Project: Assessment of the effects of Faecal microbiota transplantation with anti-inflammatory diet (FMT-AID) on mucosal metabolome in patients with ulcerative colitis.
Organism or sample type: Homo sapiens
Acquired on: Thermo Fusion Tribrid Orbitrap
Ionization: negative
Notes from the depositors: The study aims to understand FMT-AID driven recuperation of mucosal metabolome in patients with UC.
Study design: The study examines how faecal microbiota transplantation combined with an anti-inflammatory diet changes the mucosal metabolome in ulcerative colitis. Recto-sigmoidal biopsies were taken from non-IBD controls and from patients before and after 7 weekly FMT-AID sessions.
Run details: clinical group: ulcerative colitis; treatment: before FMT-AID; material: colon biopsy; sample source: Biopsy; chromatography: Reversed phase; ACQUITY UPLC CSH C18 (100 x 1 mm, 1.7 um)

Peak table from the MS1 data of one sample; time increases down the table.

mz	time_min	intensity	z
394.891	4.60	6.3e3	-
262.039	4.63	1.2e4	-
394.112	4.63	1.1e4	-
116.931	4.63	1.1e4	-
447.192	4.63	9.9e3	-
291.865	4.63	8.3e3	-
187.889	4.63	5.7e3	-
326.125	4.66	7.0e4	1
335.891	4.66	6.8e4	-
127.015	4.66	3.5e4	-
146.923	4.66	3.2e4	-
201.124	4.66	2.8e4	-
275.880	4.66	2.0e4	-
244.029	4.66	1.2e4	-
232.932	4.66	7.1e3	-
497.569	4.66	6.9e3	-
219.931	4.66	6.6e3	-
164.895	4.66	6.3e3	-
225.088	4.69	8.0e4	-
112.999	4.69	2.1e4	-
299.063	4.69	1.8e4	-
663.130	4.69	1.2e4	-
236.093	4.69	1.1e4	-
314.172	4.69	1.0e4	-
238.997	4.69	9.3e3	-
231.871	4.69	8.0e3	-
174.961	4.69	6.9e3	-
183.066	4.69	6.1e3	-
90.908	4.69	5.9e3	-
652.101	4.72	3.1e4	1
187.109	4.72	2.5e4	-
214.049	4.72	2.1e4	-
227.894	4.72	9.6e3	-
135.902	4.72	9.2e3	-
284.991	4.72	8.6e3	-
240.903	4.72	8.3e3	-
150.983	4.72	8.3e3	-
433.872	4.72	8.0e3	-
396.891	4.72	7.5e3	-
114.056	4.72	6.8e3	-
633.119	4.72	6.7e3	-
343.906	4.72	6.6e3	-
297.901	4.72	6.3e3	-
267.074	4.75	5.3e4	-
449.588	4.75	2.3e4	-
423.002	4.75	1.7e4	-
276.018	4.75	1.1e4	-
136.040	4.75	1.1e4	-
249.063	4.75	1.1e4	-
142.953	4.75	9.7e3	-
241.892	4.75	8.6e3	-
375.878	4.78	1.8e4	-
154.975	4.78	1.3e4	-
231.135	4.78	1.2e4	-
132.012	4.78	5.7e3	-
91.013	4.81	4.6e4	-
353.896	4.81	3.1e4	-
331.097	4.81	1.9e4	-
651.300	4.81	1.1e4	-
194.990	4.81	8.3e3	-
225.017	4.81	7.2e3	-
439.889	4.81	7.2e3	-
368.169	4.84	2.6e4	-
156.067	4.84	2.1e4	-
374.157	4.84	2.0e4	-
300.182	4.84	1.9e4	-
640.103	4.84	1.5e4	-
141.056	4.84	1.2e4	-
477.566	4.84	1.2e4	-
430.140	4.84	9.9e3	-
186.904	4.84	8.2e3	-
158.893	4.84	6.9e3	-
188.093	4.84	6.8e3	-
173.009	4.84	6.3e3	-
259.130	4.87	3.3e4	-
454.231	4.87	3.1e4	-
90.995	4.87	2.6e4	-
153.019	4.87	2.2e4	-
376.067	4.87	1.9e4	-
130.059	4.87	1.2e4	-
143.935	4.87	1.0e4	-
390.874	4.87	8.8e3	-
168.030	4.87	7.3e3	-
198.041	4.87	6.4e3	-
91.013	4.90	4.8e4	-
404.015	4.90	4.4e4	-
387.025	4.90	4.4e4	-
245.114	4.90	2.6e4	-
345.178	4.90	2.1e4	-
138.980	4.90	1.2e4	-
227.104	4.90	1.0e4	-
116.942	4.90	9.1e3	-
159.103	4.90	7.9e3	-
174.981	4.90	6.5e3	-
549.088	4.93	4.9e4	1
464.250	4.93	3.9e4	-
146.923	4.93	3.6e4	-
457.586	4.93	3.3e4	2
354.078	4.93	2.1e4	-
318.029	4.93	2.0e4	-
348.062	4.93	2.0e4	-
277.120	4.93	1.9e4	-
196.985	4.93	1.5e4	-
100.926	4.93	6.0e3	-
263.009	4.96	7.0e4	-
89.026	4.96	2.0e4	-
88.040	4.96	1.9e4	-
385.173	4.96	1.8e4	-
219.078	4.96	1.1e4	-
329.839	4.96	6.2e3	-
169.014	4.96	6.2e3	-
206.046	4.99	4.4e4	-
275.089	4.99	1.5e4	-
112.988	4.99	1.0e4	-
208.054	4.99	8.8e3	-
424.818	4.99	7.9e3	-
385.868	4.99	7.0e3	-
174.930	4.99	6.5e3	-
438.075	5.02	2.0e4	-
387.225	5.02	1.3e4	-
430.231	5.02	1.2e4	-
166.059	5.02	7.3e3	-
359.157	5.02	7.0e3	-
427.859	5.02	6.5e3	-
307.891	5.05	2.7e4	-
112.999	5.05	2.0e4	-
184.062	5.05	1.5e4	-
237.908	5.05	9.9e3	-
320.887	5.05	7.5e3	-
150.982	5.05	7.1e3	-
294.954	5.05	6.6e3	-
199.001	5.05	6.5e3	-
232.935	5.05	5.6e3	-
224.999	5.05	5.1e3	-
371.901	5.08	3.0e4	-
424.220	5.08	1.4e4	-
252.916	5.08	6.4e3	-
154.051	5.11	2.2e4	-
562.227	5.11	1.4e4	-
272.967	5.11	1.4e4	-
369.861	5.11	1.2e4	-
498.269	5.11	8.4e3	-
357.873	5.11	7.9e3	-
438.576	5.11	7.7e3	-
161.082	5.11	6.8e3	-
225.113	5.11	6.8e3	-
324.882	5.11	6.3e3	-
650.052	5.11	6.1e3	-
253.120	5.14	4.4e4	-
146.923	5.14	3.6e4	-
184.916	5.14	3.6e4	-
90.995	5.14	3.5e4	-
483.219	5.14	1.5e4	-
269.114	5.14	1.5e4	-
627.134	5.14	1.0e4	-
322.141	5.14	9.9e3	-
89.015	5.14	8.7e3	-
237.062	5.14	8.3e3	-
337.888	5.14	7.9e3	-
420.841	5.14	7.9e3	-
115.003	5.14	6.1e3	-
197.963	5.14	5.6e3	-
205.087	5.14	5.1e3	-
123.028	5.14	5.0e3	-
91.013	5.16	4.6e4	-
251.104	5.16	3.8e4	-
128.959	5.16	2.1e4	-
288.157	5.16	1.6e4	-
392.158	5.16	1.1e4	-
629.074	5.16	1.1e4	-
311.834	5.16	7.7e3	-
576.864	5.16	7.6e3	-
241.900	5.16	5.5e3	-
583.274	5.19	4.0e4	1
218.982	5.19	2.0e4	-
149.028	5.19	2.0e4	-
449.179	5.19	1.6e4	-
437.849	5.19	1.1e4	-
176.039	5.22	4.7e4	-
146.923	5.22	3.6e4	-
222.950	5.22	9.0e3	-
335.136	5.22	8.2e3	-
373.173	5.22	6.9e3	-
219.931	5.22	5.1e3	-
588.110	5.25	7.1e4	1
364.153	5.25	5.1e4	-
482.216	5.25	4.3e4	-
450.088	5.25	1.7e4	-
246.937	5.25	9.2e3	-
368.890	5.25	7.7e3	-
330.899	5.25	6.8e3	-
582.881	5.25	6.6e3	-
185.043	5.28	8.0e4	-
123.045	5.28	5.4e4	-
202.033	5.28	3.0e4	-
247.014	5.28	2.7e4	-
165.030	5.28	2.1e4	-
261.978	5.28	1.3e4	-
316.152	5.28	1.2e4	-
199.978	5.28	1.1e4	-
458.226	5.28	8.7e3	-
232.932	5.28	8.0e3	-
253.919	5.28	6.7e3	-
90.994	5.31	4.8e4	-
124.040	5.31	2.4e4	-
221.093	5.31	2.4e4	-
245.114	5.31	1.2e4	-
175.061	5.31	9.4e3	-
346.162	5.31	7.5e3	-
174.931	5.31	6.5e3	-
144.066	5.34	6.7e4	-
167.033	5.34	1.9e4	-
213.038	5.34	1.4e4	-
132.012	5.34	7.5e3	-
201.906	5.34	6.7e3	-
197.082	5.34	6.5e3	-
123.009	5.37	4.2e4	-
112.999	5.37	1.8e4	-
229.156	5.37	8.9e3	-
137.991	5.37	6.6e3	-
342.060	5.37	5.7e3	-
394.011	5.40	4.5e4	-
401.028	5.40	3.7e4	-
348.005	5.40	3.3e4	-
407.045	5.40	2.8e4	-
469.016	5.40	2.3e4	-
443.993	5.40	2.2e4	-
235.109	5.40	1.9e4	-
261.041	5.40	1.9e4	-
461.998	5.40	1.9e4	-
254.067	5.40	1.5e4	-
511.981	5.40	1.2e4	-
242.176	5.40	1.0e4	-
298.141	5.40	9.8e3	-
222.950	5.40	9.0e3	-
184.993	5.40	8.0e3	-
111.045	5.40	7.2e3	-
172.958	5.40	6.5e3	-
91.005	5.43	4.5e4	-
583.360	5.43	3.8e4	-
236.057	5.43	1.6e4	-
196.985	5.43	1.6e4	-
246.968	5.43	1.2e4	-
89.026	5.43	1.2e4	-
195.989	5.43	6.0e3	-
497.189	5.46	8.3e4	1
291.135	5.46	7.4e4	-
297.156	5.46	2.1e4	-
170.046	5.46	1.5e4	-
142.925	5.46	1.1e4	-
112.972	5.46	1.0e4	-
218.963	5.46	6.5e3	-
100.926	5.46	5.9e3	-
142.066	5.49	4.6e4	-
272.162	5.49	1.5e4	-
357.083	5.49	1.1e4	-
103.920	5.49	9.0e3	-
295.128	5.49	8.0e3	-
163.897	5.49	7.6e3	-
127.004	5.49	7.1e3	-
91.099	5.49	6.2e3	-
172.061	5.49	6.1e3	-
400.198	5.52	8.8e4	1
240.994	5.52	7.9e4	-
227.140	5.52	5.1e4	-
91.013	5.52	4.6e4	-
195.052	5.52	4.5e4	-
732.289	5.52	3.7e4	-
468.319	5.52	2.0e4	-
259.076	5.52	1.4e4	-
331.061	5.52	1.3e4	-
513.341	5.52	1.1e4	-
229.012	5.52	7.6e3	-
295.140	5.55	4.0e4	-
146.923	5.55	3.5e4	-
249.038	5.55	2.8e4	-
127.040	5.55	2.5e4	-
227.104	5.55	2.3e4	-
302.136	5.55	1.9e4	-
219.087	5.55	1.2e4	-
381.215	5.55	8.8e3	-
231.871	5.55	8.2e3	-
628.070	5.58	4.7e4	-
91.013	5.58	4.3e4	-
219.051	5.58	3.3e4	-
208.062	5.58	3.1e4	-
91.001	5.58	1.9e4	-
180.030	5.58	1.8e4	-
125.024	5.58	1.4e4	-
330.167	5.58	1.1e4	-
155.035	5.58	9.3e3	-
607.078	5.58	8.2e3	-
627.122	5.58	7.7e3	-
225.113	5.58	5.6e3	-
157.051	5.61	3.0e4	-
302.172	5.61	9.2e3	-
174.960	5.61	8.7e3	-
90.908	5.61	5.8e3	-
153.056	5.61	5.6e3	-
275.032	5.64	3.8e4	-
320.012	5.64	2.6e4	-
112.999	5.64	2.1e4	-
326.029	5.64	1.9e4	-
148.044	5.64	1.8e4	-
140.035	5.64	1.6e4	-
668.096	5.64	1.3e4	-
359.871	5.64	1.3e4	-
689.074	5.64	9.5e3	-
208.934	5.64	8.6e3	-
438.567	5.64	7.9e3	-
227.129	5.64	5.3e3	-
450.080	5.64	5.0e3	-
142.051	5.67	4.2e4	-
89.015	5.67	1.1e4	-
222.948	5.67	9.5e3	-
187.061	5.67	8.7e3	-
357.873	5.67	6.8e3	-
386.049	5.67	6.7e3	-
291.865	5.67	5.4e3	-
90.994	5.70	4.7e4	-
161.082	5.70	4.2e4	-
227.056	5.70	3.0e4	-
137.061	5.70	2.6e4	-
229.156	5.70	2.1e4	-
222.077	5.70	9.7e3	-
150.983	5.70	9.4e3	-
324.037	5.70	7.2e3	-
297.901	5.70	6.8e3	-
190.946	5.70	6.5e3	-
115.021	5.70	5.6e3	-
667.093	5.73	5.0e4	-
196.985	5.73	1.8e4	-
446.072	5.73	1.3e4	-
314.172	5.73	1.2e4	-
146.046	5.73	7.4e3	-
439.889	5.73	6.8e3	-
502.860	5.73	5.6e3	-
259.130	5.76	8.6e4	-
179.057	5.76	8.5e4	-
289.886	5.76	1.8e4	-
159.979	5.76	8.4e3	-
320.886	5.76	8.3e3	-
322.141	5.76	8.2e3	-
325.901	5.76	8.0e3	-
673.079	5.76	7.5e3	-
305.018	5.76	7.3e3	-
284.162	5.79	1.6e4	-
128.017	5.79	1.6e4	-
465.583	5.79	1.1e4	-
160.040	5.79	7.3e3	-
497.569	5.79	7.0e3	-
146.923	5.82	3.6e4	-
91.013	5.82	3.3e4	-
357.251	5.82	8.1e3	-
314.874	5.82	7.4e3	-
420.841	5.82	6.7e3	-
205.087	5.82	6.5e3	-
180.900	5.82	6.0e3	-
191.946	5.85	3.0e4	-
126.031	5.85	1.8e4	-
277.877	5.85	8.9e3	-
505.836	5.85	6.7e3	-
329.838	5.85	6.0e3	-
241.892	5.85	5.1e3	-
350.136	5.87	1.4e4	-
176.952	5.87	1.0e4	-
624.264	5.87	8.7e3	-
424.818	5.87	6.4e3	-
354.957	5.87	6.0e3	-
357.215	5.90	3.6e4	-
681.285	5.90	2.4e4	-
403.220	5.90	2.1e4	-
325.862	5.90	2.0e4	-
229.874	5.90	1.8e4	-
337.093	5.90	1.2e4	-
169.051	5.90	9.2e3	-
534.294	5.90	8.3e3	-
208.934	5.90	8.1e3	-
201.077	5.90	5.9e3	-
478.145	5.93	1.6e4	-
484.203	5.93	1.3e4	-
100.926	5.93	8.6e3	-
216.088	5.93	8.0e3	-
288.937	5.93	7.7e3	-
197.963	5.93	7.2e3	-
438.075	5.93	7.1e3	-
260.902	5.93	6.8e3	-
244.948	5.93	6.2e3	-
376.067	5.93	6.0e3	-
111.045	5.93	5.2e3	-
91.013	5.96	4.8e4	-
515.284	5.96	2.8e4	-
656.363	5.96	2.6e4	-
342.167	5.96	1.4e4	-
202.018	5.96	1.2e4	-
138.028	5.96	7.5e3	-
281.112	5.99	6.1e4	-
182.046	5.99	4.8e4	-
250.033	5.99	2.1e4	-
89.015	5.99	9.2e3	-
